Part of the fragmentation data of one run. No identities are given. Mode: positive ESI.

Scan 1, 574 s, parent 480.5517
```text
480.5481  1000
316.2016  69
282.0879  68
175.1531  66
444.2895  63
381.2938  60
432.8774  57
385.2330  56
478.5363  56
420.3152  54
226.9516  53
368.1602  53
478.3889  53
478.3210  39
```

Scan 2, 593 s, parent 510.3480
```text
510.3448  1000
508.5795  982
499.3696  88
499.8609  81
225.0396  74
133.0982  72
358.2789  69
425.2010  66
507.4836  66
164.0326  62
158.9590  60
255.8550  60
508.3724  60
311.3853  59
```

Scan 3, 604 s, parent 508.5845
```text
508.5785  1000
506.5566  123
475.3061  89
471.0935  82
109.1008  73
156.0761  73
463.0329  73
286.3113  70
461.3171  70
257.2973  69
242.9250  67
306.9090  67
505.3506  66
478.2483  62
```

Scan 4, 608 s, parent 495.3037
```text
495.3005  1000
226.9556  52
492.5504  29
158.9620  26
414.2616  26
258.9719  21
493.5563  21
493.4238  21
270.2706  18
493.4591  18
242.2788  16
292.9612  16
439.8623  16
383.2708  16
```

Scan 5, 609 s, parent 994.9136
```text
522.5974  1000
523.5983  378
524.6331  122
994.9083  118
226.9529  96
524.8306  92
570.4213  76
107.9670  69
541.2793  55
856.2390  52
147.1208  51
451.3769  51
505.1912  51
503.3677  50
```

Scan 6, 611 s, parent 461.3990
```text
461.3957  1000
360.3252  255
361.3233  82
219.1434  50
459.3472  50
123.0633  48
443.8326  48
427.2602  46
226.9493  45
394.2902  42
252.2706  40
458.3332  40
459.3891  38
```

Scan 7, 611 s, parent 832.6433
```text
495.2984  1000
496.3026  383
494.5713  130
226.9510  94
471.3587  77
430.9212  69
496.4259  68
413.2779  65
158.9743  63
760.3910  63
241.1392  62
422.9473  59
252.8747  58
424.9020  56
```

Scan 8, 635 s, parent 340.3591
```text
340.3575  1000
338.3392  170
322.3134  54
321.3174  52
97.1254  43
149.1310  43
128.1047  41
301.0006  39
205.9597  38
303.3047  38
101.1020  37
125.0940  37
301.0800  37
170.1524  36
```

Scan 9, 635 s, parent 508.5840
```text
508.5808  1000
461.8101  58
226.9555  56
306.8959  51
256.3059  49
284.2984  47
506.5249  44
439.1527  43
350.3818  42
304.8596  41
506.5645  40
190.8765  39
272.8057  39
187.8856  37
```

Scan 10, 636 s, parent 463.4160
```text
463.4138  1000
242.2796  313
226.9511  269
261.0707  205
158.9646  179
303.8006  172
400.2284  153
460.2905  153
159.9619  149
413.4637  146
342.3588  142
363.3413  134
461.3739  131
```

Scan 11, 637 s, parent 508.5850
```text
508.5809  1000
506.5579  59
306.8981  48
505.5936  41
370.1678  35
373.1585  34
492.7561  32
144.0732  31
418.2692  31
442.1567  31
464.0878  29
506.3406  29
178.0918  28
182.8913  28
```

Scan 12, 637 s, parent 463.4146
```text
463.4136  1000
228.9017  81
329.8258  78
200.9547  70
393.1959  69
270.3228  62
421.3072  61
351.2019  60
158.9644  58
461.2158  54
122.0981  50
169.8805  50
352.8038  50
156.9356  49
```

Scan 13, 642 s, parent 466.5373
```text
466.5351  1000
352.8038  102
362.9317  94
464.5171  72
226.9478  67
259.0230  62
302.8127  55
463.1840  53
368.3931  51
214.1719  49
325.2943  49
399.2335  47
264.9327  45
271.3120  45
```

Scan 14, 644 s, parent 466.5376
```text
466.5332  1000
356.8300  77
261.1123  76
361.8062  76
463.4107  71
184.8943  68
270.3030  68
227.9690  57
254.8786  57
226.9498  56
353.8062  54
463.3790  53
198.9732  50
405.2647  50
```

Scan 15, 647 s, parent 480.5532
```text
480.5487  1000
441.2954  91
158.9639  66
429.8421  56
411.8454  53
432.8720  53
242.2916  43
184.8935  42
116.0518  40
254.2874  39
206.0448  38
348.0934  36
298.9143  35
200.9599  34
```

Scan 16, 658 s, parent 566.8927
```text
362.9247  1000
226.9517  619
430.9116  373
294.9377  283
158.9650  229
295.9433  135
362.9960  129
548.5823  119
498.8850  109
83.9167  94
230.7935  94
363.9287  92
563.4214  90
134.1427  88
```

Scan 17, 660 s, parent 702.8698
```text
226.9514  1000
430.9152  999
362.9272  351
498.8995  240
158.9643  226
431.9175  182
566.8868  124
634.9236  117
294.9377  109
301.1909  86
495.5619  85
683.4713  82
702.8714  79
227.9455  71
```

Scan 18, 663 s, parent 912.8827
```text
494.5632  1000
495.5654  454
226.9535  153
496.5741  138
863.0295  99
356.2397  92
470.1441  87
155.1254  86
301.1762  81
158.9609  79
522.6033  77
742.6678  76
742.2448  74
900.5450  74
```

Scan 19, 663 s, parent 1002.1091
```text
494.5651  1000
495.5683  450
226.9504  284
362.9254  130
158.9641  102
522.5921  95
838.8307  88
634.8767  80
1000.5975  80
242.9345  76
702.8747  76
579.6216  70
430.9244  67
442.8635  67
```

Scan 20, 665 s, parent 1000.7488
```text
494.5640  1000
495.5676  691
226.9486  283
308.8865  109
430.9121  104
697.3390  100
723.4212  100
283.1418  98
570.4401  98
796.7947  98
410.0753  95
440.5260  95
480.1927  95
494.4984  95
```

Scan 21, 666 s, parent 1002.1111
```text
494.5656  1000
495.5695  523
226.9498  299
430.9097  139
566.9008  127
522.6074  123
495.8860  113
607.4106  109
493.2877  107
897.7677  107
362.9232  100
498.9621  94
838.8408  94
388.8560  88
```

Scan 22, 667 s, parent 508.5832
```text
508.5791  1000
256.2612  73
506.5681  36
284.2944  35
316.7935  35
238.9040  29
476.7979  29
226.9488  29
285.2978  28
372.1702  28
257.3095  27
307.3395  27
441.2914  27
439.1563  26
```

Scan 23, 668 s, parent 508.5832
```text
508.5774  1000
284.2954  124
256.2643  112
270.3165  86
404.1983  71
441.2883  70
488.4428  61
306.8946  52
241.8618  51
420.8890  51
439.1531  51
256.3040  49
506.5567  49
371.8416  48
```

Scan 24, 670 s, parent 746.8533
```text
709.3797  1000
710.3796  380
711.3693  203
744.4636  112
746.8441  104
226.9503  96
494.5566  91
693.3461  84
744.8299  65
653.3096  55
448.7282  42
631.4238  39
285.1163  39
501.3439  36
```

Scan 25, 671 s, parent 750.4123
```text
709.3786  1000
711.3770  495
710.3824  425
712.3805  203
693.3488  71
494.5562  60
746.8422  53
695.3356  52
713.3882  51
747.8526  50
655.3237  47
694.3506  35
495.5601  35
711.5259  33
```

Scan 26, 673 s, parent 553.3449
```text
497.3989  1000
498.4023  267
441.3136  145
551.6259  109
508.6711  93
227.0101  79
550.7059  78
431.0206  71
499.4045  68
550.7667  65
442.3286  64
550.8104  63
496.8379  62
216.9679  58
```

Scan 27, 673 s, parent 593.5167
```text
497.3976  1000
498.4012  399
184.9400  173
553.4700  171
252.9346  124
505.3261  106
441.3196  102
495.6820  99
554.4699  96
442.3193  91
556.4916  87
456.9431  86
321.9385  82
227.0129  72
```

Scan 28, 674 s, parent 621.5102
```text
279.3271  1000
280.3311  428
619.7337  141
581.7535  99
497.5183  83
473.1305  73
519.5090  69
498.5258  67
520.5211  64
228.0792  59
151.1501  57
227.0579  57
263.2437  57
522.8656  57
```

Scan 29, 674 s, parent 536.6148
```text
331.0111  1000
533.6373  862
534.5942  862
534.0797  785
227.0709  754
534.6640  723
505.0544  708
533.5799  708
493.8165  677
472.0058  646
441.5289  631
352.9891  600
433.1277  585
301.3186  554
```

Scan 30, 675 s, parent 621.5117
```text
279.3281  1000
280.3299  213
619.7418  71
281.3415  50
263.2456  49
279.2584  42
549.0754  40
421.0851  35
489.5782  34
521.8250  34
619.8353  34
179.0556  32
223.2434  32
552.8230  32
```

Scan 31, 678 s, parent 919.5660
```text
563.5342  1000
578.5690  887
535.5261  824
622.5754  749
518.4805  667
492.4822  588
651.5928  553
605.5615  537
609.5636  537
295.0860  506
902.9818  498
477.4963  494
536.4930  494
536.5187  486
```

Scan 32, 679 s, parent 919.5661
```text
563.5366  1000
506.5106  583
477.4914  552
578.5687  461
518.4786  396
507.5148  381
227.0594  341
564.5396  329
604.5596  324
592.5549  322
622.5808  314
536.4960  295
651.6017  284
521.4881  280
```

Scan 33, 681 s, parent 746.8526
```text
709.7228  1000
710.7274  302
711.7236  139
693.6851  60
694.6890  17
710.2948  12
712.7302  10
```

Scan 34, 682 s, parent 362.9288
```text
227.0609  1000
159.0401  325
361.4170  100
228.0711  72
360.4037  68
229.1058  63
111.0779  60
219.0135  57
361.3735  55
```

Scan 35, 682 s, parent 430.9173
```text
227.0598  1000
159.0402  139
228.0594  113
295.0916  105
363.0920  80
226.2701  70
185.9920  61
223.0862  61
394.0023  61
390.4224  59
252.9841  56
428.9495  56
428.4993  48
```

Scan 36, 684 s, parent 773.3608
```text
227.0604  1000
473.3035  320
499.1436  311
431.1232  281
159.0419  210
363.1014  136
567.1617  131
345.3239  113
635.1813  113
432.1273  108
474.3087  105
522.8657  105
709.7395  104
493.2889  87
```

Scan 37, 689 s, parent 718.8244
```text
716.8055  1000
227.0576  149
717.1360  147
159.0388  141
462.4456  109
363.0985  101
703.2217  91
620.7954  86
151.1130  84
495.7985  82
617.6992  78
228.1720  76
244.0614  74
448.1157  74
```

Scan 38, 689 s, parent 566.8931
```text
227.0596  1000
363.1010  653
431.1220  506
159.0391  297
295.0779  215
432.1291  212
364.1033  178
563.6354  105
433.1178  101
228.0576  94
421.0927  93
489.7360  84
365.1877  73
534.0921  70
```

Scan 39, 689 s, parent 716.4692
```text
227.0600  1000
424.4552  765
159.0373  600
448.1044  524
584.1850  510
432.4361  469
296.9828  372
413.0713  359
407.4342  317
433.7939  317
577.7504  310
443.4960  296
421.0408  290
714.8786  283
```

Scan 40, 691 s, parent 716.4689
```text
448.1131  1000
431.1100  862
227.0596  851
159.0392  827
443.4836  782
584.1996  713
460.4440  701
590.6845  678
331.0411  655
363.0999  655
713.4212  621
335.0301  575
594.4790  552
681.7491  552
```

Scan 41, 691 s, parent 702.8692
```text
227.0597  1000
431.1230  751
363.1013  347
159.0416  330
499.1432  185
567.1621  128
568.1583  117
228.1208  111
500.1467  109
544.0576  105
277.2693  104
432.1206  102
522.8502  95
471.4594  88
```

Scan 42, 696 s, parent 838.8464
```text
226.9519  1000
430.9153  392
566.8853  337
362.9232  331
702.8609  296
158.9605  212
634.8710  189
498.9003  126
770.8516  103
302.1744  87
162.0168  84
499.9016  83
567.8798  83
466.7570  75
```

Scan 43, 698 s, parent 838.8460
```text
226.9494  1000
702.8597  315
566.8893  302
430.9092  276
770.8444  208
498.9017  188
362.9259  176
634.8721  175
294.9288  134
158.9626  107
635.8737  103
227.9500  98
703.8699  94
496.5655  75
```

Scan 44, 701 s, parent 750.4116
```text
709.3804  1000
710.3801  482
711.3763  447
226.9516  131
746.8456  107
712.3840  98
747.8498  98
695.3444  72
713.3874  64
710.5060  58
158.9634  53
362.9262  48
708.3395  47
748.8629  45
```

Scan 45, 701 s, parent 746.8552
```text
709.3809  1000
710.3790  221
746.8497  209
226.9522  143
711.3816  139
693.3281  102
744.8267  96
494.5747  94
709.4827  81
744.4801  80
743.4773  70
471.1806  67
405.9219  65
243.9267  63
```

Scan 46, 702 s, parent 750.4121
```text
709.3800  1000
710.3851  503
711.3802  479
226.9518  257
712.3847  217
747.8560  160
746.8439  106
362.9321  70
158.9599  69
494.5634  68
695.3643  61
653.3110  56
713.3799  54
381.2977  50
```

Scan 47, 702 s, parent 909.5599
```text
226.9520  1000
634.8750  384
631.2532  379
430.9093  314
909.5485  285
494.5651  277
158.9607  270
702.8652  259
362.9251  246
555.2377  216
632.2566  211
537.2239  181
613.2460  172
641.1116  166
```

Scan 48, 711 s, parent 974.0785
```text
494.6837  1000
495.6862  458
227.0059  297
703.0369  148
431.0184  108
363.0151  82
496.6866  79
495.5192  77
499.0198  74
159.0011  69
839.0438  68
970.9202  68
295.0091  55
497.6989  50
```

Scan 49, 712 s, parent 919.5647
```text
503.4887  1000
227.0574  763
902.9775  685
832.9538  527
537.4956  473
442.5142  443
816.9357  430
901.9709  430
431.1141  400
439.7108  376
874.9641  376
477.4872  370
720.1913  370
476.4878  315
```

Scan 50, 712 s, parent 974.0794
```text
494.8036  1000
495.8070  697
227.0591  352
363.1010  152
703.2101  141
496.8116  134
159.0422  80
771.2261  80
567.1624  67
839.2538  66
971.1346  63
431.1228  56
537.4893  55
907.2839  52
```

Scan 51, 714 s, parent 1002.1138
```text
522.8497  1000
523.8525  528
227.0570  253
363.0968  227
494.8038  103
499.1550  103
524.8627  102
703.2014  93
673.6918  89
431.1166  88
426.0720  86
567.1469  86
494.8567  84
520.8392  83
```

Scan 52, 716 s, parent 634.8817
```text
363.1008  1000
227.0608  904
431.1212  809
159.0405  560
567.1650  204
499.1399  179
433.1253  173
280.3298  159
632.8361  147
279.3299  136
295.0910  126
631.7302  120
597.7221  118
365.1277  110
```

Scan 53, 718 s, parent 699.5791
```text
227.0600  1000
431.1230  777
159.0425  321
499.1385  262
363.1001  249
567.1577  161
345.3297  91
228.0581  90
401.4937  90
432.1213  88
630.6914  85
444.9949  81
635.1388  81
635.1841  75
```

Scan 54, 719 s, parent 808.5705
```text
146.1875  1000
227.0625  188
147.1921  111
431.1207  83
301.3221  62
499.1452  47
363.1050  46
147.1629  40
514.9993  38
567.1588  38
159.0359  38
445.5244  37
292.0979  36
480.4856  36
```

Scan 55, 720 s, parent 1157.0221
```text
494.8034  1000
495.8079  426
496.8061  77
227.0600  76
363.1068  54
635.1742  50
499.1362  48
436.4735  45
497.8196  45
757.4611  43
228.0552  41
1108.2953  40
1025.7560  38
1115.2185  35
```

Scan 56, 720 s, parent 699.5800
```text
227.0598  1000
431.1219  627
159.0419  239
363.1048  236
635.2013  135
499.1432  134
567.1557  129
432.1281  97
228.0642  80
494.8345  76
246.3000  74
430.4760  71
693.2026  71
119.0265  69
```

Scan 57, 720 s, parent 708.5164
```text
663.7722  1000
495.5039  817
551.5940  493
664.7782  456
496.5057  423
607.6827  298
665.7826  285
497.5065  245
439.4154  242
553.5974  189
227.0578  176
383.3260  150
431.1150  115
609.6867  114
```

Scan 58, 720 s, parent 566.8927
```text
227.0597  1000
363.1021  403
431.1201  347
159.0403  306
295.0789  265
432.1228  112
364.1269  104
433.3641  95
177.0635  88
564.7295  87
228.0583  82
364.0978  82
564.8549  80
339.0733  78
```

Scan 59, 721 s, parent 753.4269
```text
685.7662  1000
686.7712  518
711.7256  256
709.7119  194
687.7736  187
712.7334  81
448.1134  77
495.8316  76
227.0593  74
751.8616  70
229.0726  65
726.8150  63
750.8557  63
574.8846  59
```

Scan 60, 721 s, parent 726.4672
```text
685.7670  1000
686.7706  370
687.7752  110
688.7776  18
```

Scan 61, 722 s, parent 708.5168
```text
495.5050  1000
663.7706  767
551.5908  598
439.4158  315
496.5069  291
552.5991  270
664.7755  261
665.7833  237
607.6785  143
301.3172  108
440.4211  105
553.6035  93
497.5094  88
383.3160  80
```

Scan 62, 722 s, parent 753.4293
```text
685.7668  1000
686.7711  434
709.7270  107
688.7581  75
159.0400  70
227.0585  62
750.5999  62
712.7203  59
94.1118  58
704.7945  58
527.9869  53
641.2540  51
703.7952  51
567.1792  51
```

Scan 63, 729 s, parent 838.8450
```text
227.0595  1000
567.1661  301
703.2048  230
431.1199  228
159.0395  153
295.0860  128
363.0986  123
771.2159  109
635.1855  96
704.2134  95
772.2264  64
499.1419  60
298.1201  54
563.7405  51
```

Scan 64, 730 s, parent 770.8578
```text
227.0603  1000
499.1434  469
363.0981  332
431.1234  329
159.0404  293
567.1609  191
635.1801  169
636.1575  97
228.0701  83
500.1465  81
703.2005  80
160.0516  77
495.8177  75
441.3362  70
```

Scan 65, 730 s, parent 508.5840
```text
187.8315  1000
281.9362  958
437.3803  958
504.5352  936
371.3400  894
441.3194  894
439.3811  872
479.8963  788
305.9459  766
398.1220  766
455.8827  745
227.0546  723
506.7384  639
506.7729  596
```

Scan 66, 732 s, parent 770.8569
```text
227.0602  1000
567.1623  519
363.1030  447
499.1395  392
431.1221  318
635.1832  256
159.0400  222
703.2029  132
295.0728  85
432.1281  74
636.1928  64
365.0637  63
357.3115  61
364.1095  61
```

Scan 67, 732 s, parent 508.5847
```text
208.9932  1000
506.7785  928
172.1995  804
225.2592  804
370.3623  785
375.1128  785
505.7399  785
243.0432  768
269.0902  732
427.3556  714
253.1838  696
167.1791  661
506.8084  643
301.3191  625
```

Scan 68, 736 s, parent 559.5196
```text
559.5159  1000
557.4861  260
226.9447  180
279.1918  146
362.9194  123
557.4131  112
216.9220  95
536.9708  92
301.1657  88
422.8806  80
135.0153  74
270.9718  70
426.1384  70
526.8175  69
```

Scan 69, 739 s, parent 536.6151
```text
536.6097  1000
534.4819  142
494.5331  140
492.5468  121
284.3315  106
256.2943  102
534.4924  98
256.2688  92
270.3154  92
284.2943  92
106.1463  90
227.9539  90
282.3215  90
240.2648  88
```

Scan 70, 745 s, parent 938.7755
```text
226.9501  1000
430.9154  350
362.9212  346
702.8563  229
935.5475  225
158.9668  187
634.8649  176
420.8767  163
558.2159  154
934.5865  152
515.2311  139
575.2650  134
576.2659  132
888.5541  128
```

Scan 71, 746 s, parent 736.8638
```text
226.9491  1000
362.9231  389
430.9166  214
498.9036  196
566.8840  144
567.8877  106
522.5862  100
702.8553  98
431.9174  91
227.9496  87
294.9299  87
522.1262  83
734.6979  82
216.9235  80
```

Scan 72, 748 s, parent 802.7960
```text
226.9487  1000
566.8832  442
430.9144  310
498.9046  270
158.9641  259
362.9262  250
770.8594  206
447.9045  141
137.1166  130
623.3361  118
522.3375  112
324.0247  109
499.8947  107
549.3846  95
```

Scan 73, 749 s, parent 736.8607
```text
226.9520  1000
430.9135  559
362.9290  309
158.9637  266
498.8979  177
566.8828  128
567.8816  126
431.0579  114
431.9183  108
495.5808  96
378.9041  87
432.9360  87
699.7177  87
422.8331  83
```

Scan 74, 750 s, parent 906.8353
```text
226.9500  1000
903.5629  521
362.9254  325
430.9132  249
904.5665  240
634.8764  223
520.2417  182
519.2355  179
294.9332  175
606.2778  173
770.8514  171
537.2195  161
498.9002  157
702.8588  153
```

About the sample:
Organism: Cyanobacteria
MS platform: maXis
Preparation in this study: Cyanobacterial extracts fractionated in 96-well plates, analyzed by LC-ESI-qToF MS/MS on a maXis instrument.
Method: LC-ESI-qToF MS/MS, maXis
Title: Cyanobacteria
MassIVE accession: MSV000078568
